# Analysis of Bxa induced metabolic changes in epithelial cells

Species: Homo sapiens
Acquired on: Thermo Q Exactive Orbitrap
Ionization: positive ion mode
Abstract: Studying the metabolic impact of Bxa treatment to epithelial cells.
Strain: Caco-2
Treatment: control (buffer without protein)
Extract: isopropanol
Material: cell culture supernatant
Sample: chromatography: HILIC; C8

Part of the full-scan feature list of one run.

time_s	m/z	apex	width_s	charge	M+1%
114	353.048	1.0e5	2	1	21
114	214.180	1.0e5	2	-	-
114	242.212	1.0e5	2	-	-
114	212.165	1.0e5	2	-	-
114	540.448	9.8e4	2	1	27
114	155.047	9.6e4	2	-	-
114	496.421	9.2e4	2	1	27
114	272.222	8.8e4	2	-	-
114	582.313	7.5e4	2	1	31
114	584.474	7.4e4	2	1	34
114	193.159	7.3e4	2	-	-
114	254.212	7.3e4	2	-	-
114	279.094	6.9e4	2	-	-
114	211.169	6.7e4	2	-	-
114	181.026	6.5e4	2	-	-
114	178.086	6.4e4	4	-	-
114	252.144	6.3e4	4	-	-
114	242.175	6.0e4	2	-	-
114	201.233	5.7e4	2	-	-
114	230.175	5.3e4	2	-	-
114	452.395	5.3e4	2	1	31
114	257.100	5.0e4	2	-	-
114	628.500	5.0e4	6	-	-
114	184.170	4.9e4	2	-	-
114	502.374	4.6e4	2	1	31
114	98.984	4.2e4	2	-	-
114	351.207	3.8e4	2	-	-
114	175.148	3.8e4	2	-	-
114	444.333	3.8e4	2	-	-
114	240.196	3.7e4	2	-	-
114	232.191	3.5e4	1	-	-
114	512.271	2.8e4	2	-	-
114	128.107	2.7e4	2	-	-
114	352.306	2.7e4	2	-	-
114	200.165	2.6e4	2	-	-
114	567.284	2.6e4	2	-	-
114	225.196	2.5e4	2	-	-
114	309.030	2.4e4	1	-	-
114	289.165	2.4e4	2	-	-
114	798.412	2.4e4	2	-	-
